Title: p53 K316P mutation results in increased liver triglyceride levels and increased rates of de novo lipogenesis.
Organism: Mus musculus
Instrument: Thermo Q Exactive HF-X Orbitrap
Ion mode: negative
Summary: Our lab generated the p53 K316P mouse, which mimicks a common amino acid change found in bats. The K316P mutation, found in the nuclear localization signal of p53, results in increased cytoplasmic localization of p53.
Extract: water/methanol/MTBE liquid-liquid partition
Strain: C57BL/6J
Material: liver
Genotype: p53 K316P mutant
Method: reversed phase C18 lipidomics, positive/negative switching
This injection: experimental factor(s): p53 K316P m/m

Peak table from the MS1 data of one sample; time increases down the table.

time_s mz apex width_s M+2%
244 719.0142 7.3e4 9 -
244 452.9982 7.0e4 27 -
246 436.2839 1.4e5 13 -
246 248.9960 1.0e5 19 -
246 446.9887 7.5e4 19 -
246 284.9969 7.2e4 14 -
246 466.9947 6.7e4 9 -
247 320.9977 9.3e4 12 -
247 264.9907 8.3e4 14 -
247 475.0012 7.3e4 10 -
247 475.0198 6.7e4 7 -
248 362.9886 8.1e4 7 -
249 492.9910 1.2e5 23 -
249 334.9944 8.2e4 19 -
249 459.0266 7.8e4 8 -
249 439.0012 6.7e4 10 -
251 1228.8308 1.2e5 15 -
251 533.0056 7.6e4 11 -
251 353.0045 7.5e4 15 -
252 1198.8185 1.2e5 32 -
252 430.9946 9.3e4 20 -
252 505.0114 8.3e4 12 -
253 280.9845 8.6e4 25 -
253 423.0077 8.0e4 6 -
254 218.7427 2.0e5 12 -
254 1185.8353 1.1e5 15 -
254 519.0271 1.0e5 14 -
254 525.0180 9.1e4 9 -
254 326.9882 7.5e4 17 -
254 316.9840 7.1e4 10 -
255 387.0259 8.1e4 14 -
255 386.9887 7.8e4 21 -
257 466.2944 1.4e5 5 -
257 1202.8413 1.0e5 13 -
257 310.9941 6.9e4 8 -
257 283.0006 6.7e4 9 -
258 302.2187 1.8e5 8 -
258 415.0003 9.7e4 17 -
258 394.9946 9.5e4 8 -
258 297.2438 8.2e4 25 -
259 863.5979 1.7e5 10 -
259 1216.8306 1.4e5 63 -
259 246.9999 9.2e4 18 -
259 710.4275 8.3e4 15 -
261 458.9892 7.4e4 25 -
261 453.1060 6.5e4 10 -
262 327.2331 3.3e5 15 -
262 461.0044 9.0e4 24 -
262 469.0103 6.4e4 11 -
263 454.0366 1.3e5 51 -
263 420.9918 1.1e5 21 -
263 376.9854 8.3e4 10 -
263 380.9971 8.3e4 20 -
265 350.9886 1.0e5 31 -
265 317.0034 8.2e4 10 -
265 495.0074 7.9e4 9 -
265 316.9836 7.6e4 9 -
265 338.9879 6.8e4 9 -
265 323.0131 6.8e4 9 -
266 1800.1171 1.5e5 57 -
266 300.9914 1.2e5 48 -
266 396.9909 1.0e5 12 -
266 259.0008 9.0e4 10 -
266 244.9843 8.3e4 7 -
266 336.9911 8.0e4 9 -
266 276.9909 6.4e4 13 -
267 218.7406 1.8e5 15 -
267 463.0013 1.1e5 13 -
267 236.9956 9.0e4 8 -
267 302.9874 8.9e4 8 -
268 845.0730 1.6e5 50 -
268 1075.0745 1.1e5 9 -
270 257.0044 1.2e5 17 -
270 298.9935 8.8e4 23 -
271 413.0040 1.2e5 27 -
271 384.9918 9.5e4 19 -
271 290.9870 8.1e4 13 -
274 343.0001 1.4e5 14 -
274 304.9836 1.3e5 11 -
274 483.0080 1.2e5 18 -
274 430.9945 1.0e5 13 -
274 232.9843 7.9e4 14 -
275 864.5364 1.5e5 7 -
275 781.6072 1.4e5 9 -
275 449.0041 1.3e5 19 -
275 331.0218 1.3e5 20 -
275 365.0036 1.2e5 14 -
275 439.0012 1.1e5 10 -
275 481.0105 1.0e5 20 -
277 513.3109 2.1e5 14 -
277 338.2092 1.6e5 24 -
277 505.0113 1.4e5 72 -
277 415.0191 9.7e4 11 -
278 264.9905 1.5e5 10 -
280 429.1058 4.0e5 13 -
280 298.1566 2.3e5 17 -
280 341.0040 1.7e5 32 -
280 267.1527 1.4e5 32 -
280 469.0292 1.3e5 15 -
280 415.0008 1.2e5 14 -
280 314.9875 1.1e5 51 -
281 337.2059 1.0e6 22 -
281 381.2322 6.9e5 20 -
281 354.2041 3.9e5 20 -
281 469.2846 3.1e5 16 -
281 780.6037 2.1e5 20 -
281 508.5483 2.0e5 13 -
281 713.2866 1.9e5 19 -
281 322.9930 1.6e5 12 -
281 286.9933 1.4e5 45 -
281 351.2212 1.4e5 23 -
281 356.9978 1.1e5 77 -
283 485.2795 4.4e5 19 -
283 1227.6994 4.3e5 13 -
283 558.3343 3.0e5 17 -
283 1295.6892 2.4e5 12 -
283 449.1638 2.2e5 9 -
283 367.2164 1.8e5 19 -
283 788.5124 1.7e5 17 -
283 297.2437 1.5e5 20 -
283 265.0695 1.3e5 14 -
283 435.0071 1.2e5 91 -
284 636.3503 7.9e5 16 -
284 421.2270 7.6e5 16 -
284 441.2533 6.9e5 17 -
284 473.2830 6.1e5 19 -
284 1159.7162 6.0e5 10 -
284 608.2665 6.0e5 14 -
284 1615.0902 5.4e5 7 57
284 668.2878 3.9e5 14 -
284 242.1761 3.6e5 19 -
284 833.4810 3.4e5 19 -
284 736.2755 3.3e5 19 -
284 509.2886 3.1e5 13 -
284 1191.6500 2.5e5 13 -
284 653.2642 2.4e5 16 -
284 1259.6391 2.3e5 14 -
284 411.2425 1.9e5 16 -
284 409.2636 1.8e5 17 -
284 790.6331 1.6e5 16 -
284 792.6478 1.6e5 10 -
284 669.5080 1.3e5 6 -
284 473.0045 1.3e5 55 -
284 447.0074 1.3e5 25 -
284 631.5017 1.1e5 10 -
284 298.9936 9.9e4 33 -
285 397.2266 1.1e6 24 -
285 297.1532 1.1e6 17 -
285 279.1637 5.7e5 16 -
285 704.3373 3.2e5 14 -
285 639.5328 3.0e5 12 -
285 365.2371 2.8e5 17 -
285 329.2487 2.6e5 7 -
285 782.6181 2.3e5 13 -
285 714.2923 2.2e5 13 -
285 549.2155 2.0e5 13 -
285 568.6072 1.9e5 12 -
285 585.3528 1.8e5 16 -
285 382.2355 1.5e5 24 -
285 627.4878 1.4e5 7 -
285 250.9360 1.2e5 22 -
287 425.2583 4.2e5 17 -
287 218.7486 3.8e5 21 -
287 365.1643 3.4e5 17 -
287 323.1901 2.9e5 23 -
287 804.2632 2.4e5 17 -
287 573.3321 2.0e5 17 -
287 440.9994 1.5e5 231 -
287 454.0366 1.4e5 46 -
287 423.0078 1.3e5 37 -
287 332.9979 1.1e5 43 -
288 594.3788 4.9e5 14 -
288 1003.6760 3.8e5 6 -
288 629.5040 3.1e5 20 -
288 534.3571 2.8e5 14 -
288 529.3058 2.8e5 20 -
288 453.3042 1.9e5 14 -
288 809.6388 1.5e5 29 -
290 300.9914 1.1e5 43 -
290 444.9927 8.8e4 9 -
291 832.4775 6.6e5 16 -
291 405.1064 2.2e5 11 -
291 807.6227 2.2e5 14 -
291 864.5343 1.3e5 16 -
291 430.9948 9.1e4 29 -
291 302.0307 8.9e4 6 -
291 442.0722 8.6e4 11 -
293 455.0145 1.4e5 25 -
293 401.0039 1.2e5 14 -
293 324.9912 9.5e4 14 -
293 406.9955 8.4e4 10 -
294 480.1509 2.0e5 9 -
294 467.0141 1.3e5 13 -
294 418.9946 9.1e4 12 -
294 512.9981 7.6e4 18 -
295 367.0196 1.2e5 17 -
295 464.9982 1.2e5 9 -
295 360.9909 9.9e4 18 -
295 445.0110 7.9e4 17 -
297 656.5233 1.8e5 19 -
297 684.2727 1.1e5 10 -
297 355.0200 9.9e4 14 -
297 348.9906 9.8e4 26 -
297 490.9954 9.0e4 16 -
297 363.0069 8.5e4 14 -
297 495.0079 8.0e4 13 -
298 548.2990 5.8e5 11 -
298 580.2350 4.7e5 13 -
298 570.2069 1.6e5 11 -
298 843.0652 1.5e5 31 -
298 525.0181 1.4e5 14 -
298 306.9999 1.3e5 10 -
298 487.1949 1.3e5 14 -
298 323.0133 1.1e5 41 -
298 368.9975 1.0e5 39 -
298 247.0000 9.3e4 22 -
298 397.0107 8.1e4 10 -
298 218.9882 7.4e4 11 -
300 280.9847 9.7e4 10 -
300 451.0013 9.5e4 25 -
300 392.9977 9.4e4 22 -
300 355.0011 9.0e4 20 -
300 419.0329 8.2e4 11 -
300 382.9951 7.6e4 11 -
301 863.5477 3.0e5 34 -
301 460.3473 2.2e5 10 -
301 235.9260 1.2e5 12 -
301 264.9908 1.0e5 23 -
301 385.0108 9.7e4 13 -
301 250.9949 9.7e4 7 -
301 308.9977 9.5e4 33 -
301 466.9947 8.6e4 11 -
301 497.0048 8.5e4 16 -
303 441.2036 9.6e5 14 -
303 449.3754 2.8e5 16 -
303 506.3257 1.6e5 14 -
303 421.0110 1.0e5 19 -
303 519.0268 9.3e4 12 -
303 465.0170 8.8e4 21 -
304 417.0164 1.2e5 27 -
304 268.9852 1.0e5 9 -
304 375.0074 9.3e4 21 -
304 395.0133 8.7e4 18 -
304 374.9883 8.5e4 10 -
304 404.9977 8.5e4 18 -
305 630.3443 1.8e5 13 -
305 604.3441 1.4e5 10 -
305 710.4264 1.1e5 14 -
305 1185.8358 1.0e5 15 -
305 370.9942 8.1e4 26 -
305 297.2435 7.4e4 13 -
307 302.0308 1.1e5 41 -
307 433.0101 9.6e4 20 -
308 555.0080 8.2e4 9 -
308 429.0163 7.4e4 12 -
308 260.0206 6.8e4 12 -
309 380.9974 1.1e5 34 -
309 389.0045 9.1e4 16 -
309 406.9948 8.6e4 16 -
309 475.0014 7.5e4 22 -
311 403.0011 1.2e5 20 -
311 524.9976 9.2e4 12 -
311 340.9843 9.0e4 10 -
311 316.9842 8.5e4 17 -
311 387.0261 8.1e4 8 -
311 387.0070 7.2e4 13 -
312 320.9973 1.0e5 27 -
312 864.5486 9.8e4 25 -
312 218.7557 8.9e4 10 -
312 310.1774 8.6e4 9 -
313 413.0044 1.3e5 33 -
313 318.9998 1.0e5 28 -
314 363.0062 1.0e5 16 -
314 1198.8183 9.6e4 14 -
314 306.9998 9.6e4 19 -
316 893.0418 1.6e5 127 -
316 350.9884 1.2e5 44 -
316 481.0106 9.9e4 12 -
316 257.0045 9.6e4 29 -
316 545.0047 8.6e4 7 -
316 260.9960 7.9e4 11 -
319 356.9978 1.3e5 29 -
319 437.0041 1.1e5 16 -
319 1202.8414 1.0e5 16 -
319 296.9973 8.9e4 9 -
319 407.0127 6.7e4 13 -
320 358.9948 1.3e5 47 -
320 498.0426 1.2e5 57 -
320 324.9905 1.1e5 25 -
320 328.9842 7.9e4 11 -
320 442.9953 6.9e4 7 -
322 452.9984 9.4e4 17 -
323 862.6082 3.9e5 26 -
323 297.2438 9.0e4 28 -
323 519.0269 9.0e4 7 -
323 411.0064 8.8e4 18 -
323 370.9944 7.8e4 10 -
323 331.0000 7.6e4 16 -
323 326.9879 7.4e4 9 -
324 461.0042 8.8e4 30 -
325 582.3789 3.5e5 15 -
325 497.0963 1.5e5 59 -
325 861.6143 1.2e5 20 -
325 587.0143 9.4e4 9 -
327 522.3573 3.4e5 15 -
327 863.5014 2.5e5 20 -
327 298.9940 9.8e4 8 -
327 384.9918 7.2e4 13 -
327 282.9814 6.6e4 11 -
328 439.0017 9.9e4 15 -
329 492.9913 1.2e5 35 -
329 429.0171 7.0e4 6 -
330 845.0734 1.4e5 50 -
330 481.0103 1.1e5 14 -
330 247.0000 1.0e5 41 -
330 487.0014 8.4e4 12 -
330 235.9260 7.9e4 13 -
331 464.3156 1.9e5 9 -
331 683.0451 1.2e5 10 -
331 1765.9476 1.2e5 15 -
331 327.0061 1.0e5 34 -
331 406.9951 9.9e4 14 -
331 318.9822 9.7e4 34 -
331 361.0098 9.2e4 11 -
333 487.0202 8.3e4 9 -
334 863.5137 3.0e5 5 -
334 477.3051 2.8e5 6 -
334 1185.8353 1.4e5 22 -
335 648.0450 8.0e4 10 -
337 863.6028 1.5e5 7 -
337 260.0207 1.1e5 8 -
337 373.0108 1.1e5 11 -
337 368.9971 9.9e4 14 -
337 355.0003 8.1e4 11 -
337 360.9903 8.0e4 9 -
337 376.9857 8.0e4 26 -
337 511.0012 6.6e4 10 -
338 284.0202 1.0e5 6 -
338 449.0045 6.2e4 9 -
339 466.3307 1.6e5 11 -
339 640.5157 1.2e5 33 -
340 218.7473 1.6e5 17 -
340 864.5484 1.1e5 9 -
342 463.2895 2.0e5 16 -
342 308.9975 9.2e4 6 -
343 401.0038 1.2e5 32 -
343 332.9978 9.4e4 11 -
343 527.0142 8.3e4 20 -
344 1217.8328 1.5e5 19 -
344 284.9968 8.3e4 9 -
344 442.0197 8.0e4 18 -
344 250.9946 6.9e4 11 -
346 310.1775 7.8e4 8 -
348 343.0000 1.1e5 16 -
348 280.9845 8.2e4 8 -
349 423.0076 1.4e5 59 -
349 505.0112 1.1e5 17 -
349 1800.1207 1.1e5 8 -
349 433.0104 9.9e4 11 -
349 429.0167 9.7e4 11 -
349 356.9976 8.2e4 11 -
351 379.0005 1.2e5 12 -
351 320.9971 9.7e4 6 -
351 377.0044 9.0e4 16 -
351 260.0207 7.9e4 6 -
351 353.0039 7.8e4 15 -
351 334.9943 7.4e4 11 -
352 710.4263 1.6e5 67 -
352 391.0010 1.5e5 47 -
352 435.0071 1.2e5 15 -
352 306.9997 1.0e5 19 -
352 448.9862 1.0e5 12 -
352 380.9971 9.7e4 38 -
352 452.9985 9.1e4 17 -
352 469.0292 8.8e4 12 -
352 387.0068 7.9e4 9 -
353 416.0749 1.4e5 8 -
353 1198.8193 1.3e5 8 -
353 257.0044 1.2e5 23 -
353 279.1637 1.1e5 19 -
353 447.0079 1.0e5 30 -
353 302.9877 7.5e4 23 -
355 1265.9811 1.7e5 53 -
355 365.0044 9.7e4 29 -
355 339.0075 9.6e4 8 -
355 403.0008 9.1e4 12 -
355 383.0139 8.5e4 19 -
355 362.9884 7.9e4 13 -
355 395.0134 7.4e4 11 -
356 350.9886 1.3e5 16 -
356 264.9908 1.2e5 39 -
356 392.9975 1.0e5 23 -
356 411.0068 9.8e4 17 -
356 425.2584 9.6e4 18 -
356 425.0036 9.4e4 11 -
356 397.0107 7.7e4 17 -
357 850.4806 5.1e5 8 42
357 255.2332 2.7e5 15 -
357 218.7517 2.4e5 42 -
357 381.1063 1.7e5 11 -
